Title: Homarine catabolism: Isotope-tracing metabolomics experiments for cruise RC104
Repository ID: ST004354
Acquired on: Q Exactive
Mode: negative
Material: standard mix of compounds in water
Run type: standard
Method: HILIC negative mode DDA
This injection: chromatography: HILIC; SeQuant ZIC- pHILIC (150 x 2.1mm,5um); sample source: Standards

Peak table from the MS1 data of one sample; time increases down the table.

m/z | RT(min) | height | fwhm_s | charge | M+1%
171.067 | 13.99 | 5.2e4 | 20 | - | -
282.898 | 13.99 | 2.0e4 | 25 | - | -
232.924 | 13.99 | 2.0e4 | 40 | - | -
216.088 | 14.01 | 1.8e4 | 25 | - | -
115.050 | 14.01 | 1.8e4 | 45 | - | -
257.947 | 14.01 | 1.8e4 | 49 | - | -
180.521 | 14.03 | 4.2e4 | 18 | - | -
211.912 | 14.06 | 1.9e4 | 8 | - | -
160.051 | 14.08 | 2.8e4 | 16 | - | -
402.030 | 14.08 | 2.0e4 | 20 | - | -
104.024 | 14.08 | 2.0e4 | 16 | - | -
63.991 | 14.08 | 1.7e4 | 27 | - | -
210.078 | 14.08 | 1.6e4 | 21 | - | -
384.033 | 14.08 | 1.2e4 | 13 | - | -
61.016 | 14.10 | 5.7e4 | 7 | - | -
121.028 | 14.10 | 2.5e4 | 6 | - | -
284.918 | 14.10 | 2.0e4 | 13 | - | -
242.905 | 14.12 | 3.1e4 | 21 | - | -
260.026 | 14.12 | 2.6e4 | 13 | - | -
161.082 | 14.12 | 1.9e4 | 23 | - | -
135.030 | 14.12 | 1.7e4 | 57 | - | -
120.019 | 14.12 | 1.7e4 | 53 | - | -
208.929 | 14.12 | 1.2e4 | 16 | - | -
135.067 | 14.12 | 1.1e4 | 21 | - | -
200.093 | 14.12 | 1.1e4 | 12 | - | -
743.071 | 14.14 | 4.2e4 | 16 | - | -
61.004 | 14.14 | 1.3e4 | 14 | - | -
226.927 | 14.16 | 6.1e4 | 20 | - | -
61.036 | 14.16 | 3.5e4 | 24 | - | -
114.925 | 14.16 | 2.5e4 | 13 | - | -
71.013 | 14.16 | 2.4e4 | 12 | - | -
212.025 | 14.16 | 2.0e4 | 38 | - | -
324.910 | 14.16 | 1.9e4 | 16 | - | -
212.122 | 14.16 | 1.8e4 | 24 | - | -
187.946 | 14.16 | 1.8e4 | 17 | - | -
300.895 | 14.16 | 1.7e4 | 16 | - | -
220.970 | 14.18 | 3.1e4 | 13 | - | -
266.920 | 14.18 | 2.1e4 | 21 | - | -
190.939 | 14.18 | 2.1e4 | 16 | - | -
149.008 | 14.21 | 5.4e4 | 21 | - | -
212.131 | 14.21 | 3.6e4 | 21 | - | -
228.924 | 14.21 | 2.7e4 | 17 | - | -
505.988 | 14.21 | 2.2e4 | 22 | - | -
528.959 | 14.21 | 1.8e4 | 22 | - | -
129.055 | 14.21 | 1.4e4 | 87 | - | -
158.046 | 14.23 | 2.0e4 | 35 | - | -
89.013 | 14.23 | 1.7e4 | 62 | - | -
764.036 | 14.23 | 1.2e4 | 13 | - | -
107.037 | 14.23 | 1.2e4 | 11 | - | -
130.086 | 14.23 | 1.1e4 | 10 | - | -
263.475 | 14.25 | 5.5e4 | 19 | - | -
168.980 | 14.25 | 1.7e4 | 14 | - | -
100.003 | 14.25 | 1.3e4 | 56 | - | -
282.898 | 14.27 | 1.2e4 | 12 | - | -
233.974 | 14.27 | 1.1e4 | 13 | - | -
211.280 | 14.29 | 4.1e4 | 23 | - | -
134.046 | 14.29 | 3.1e4 | 37 | - | -
185.083 | 14.29 | 1.6e4 | 11 | - | -
201.077 | 14.29 | 1.6e4 | 12 | - | -
148.062 | 14.29 | 1.6e4 | 13 | - | -
203.093 | 14.29 | 1.5e4 | 22 | - | -
183.067 | 14.29 | 1.3e4 | 12 | - | -
67.029 | 14.29 | 1.2e4 | 25 | - | -
188.954 | 14.32 | 4.8e4 | 21 | - | -
426.022 | 14.32 | 1.5e4 | 22 | - | -
184.985 | 14.34 | 3.8e4 | 5 | - | -
121.028 | 14.34 | 2.4e4 | 5 | - | -
212.026 | 14.34 | 1.7e4 | 81 | - | -
108.038 | 14.34 | 1.6e4 | 74 | - | -
133.040 | 14.36 | 3.0e4 | 15 | - | -
78.958 | 14.36 | 1.6e4 | 39 | - | -
263.976 | 14.36 | 1.6e4 | 8 | - | -
178.061 | 14.36 | 1.5e4 | 17 | - | -
160.948 | 14.36 | 1.2e4 | 18 | - | -
174.965 | 14.36 | 1.2e4 | 19 | - | -
149.046 | 14.38 | 3.2e4 | 17 | - | -
274.909 | 14.38 | 1.5e4 | 17 | - | -
270.065 | 14.38 | 1.3e4 | 19 | - | -
190.951 | 14.38 | 1.2e4 | 16 | - | -
188.954 | 14.40 | 6.7e4 | 19 | - | -
280.905 | 14.40 | 3.8e4 | 19 | - | -
286.888 | 14.40 | 1.7e4 | 6 | - | -
304.886 | 14.40 | 1.7e4 | 12 | - | -
338.066 | 14.40 | 1.5e4 | 9 | - | -
322.918 | 14.40 | 1.3e4 | 27 | - | -
164.938 | 14.42 | 3.7e4 | 131 | - | -
245.914 | 14.42 | 2.2e4 | 18 | - | -
295.887 | 14.42 | 2.0e4 | 9 | - | -
232.924 | 14.42 | 1.6e4 | 12 | - | -
265.910 | 14.42 | 1.5e4 | 14 | - | -
288.958 | 14.42 | 1.5e4 | 10 | - | -
166.957 | 14.42 | 1.2e4 | 8 | - | -
338.896 | 14.44 | 2.2e4 | 81 | - | -
253.902 | 14.44 | 2.2e4 | 17 | - | -
121.028 | 14.46 | 2.8e4 | 13 | - | -
173.046 | 14.46 | 1.9e4 | 32 | - | -
150.030 | 14.46 | 1.6e4 | 79 | - | -
150.958 | 14.49 | 4.2e4 | 43 | - | -
246.930 | 14.49 | 1.5e4 | 20 | - | -
224.965 | 14.49 | 1.2e4 | 12 | - | -
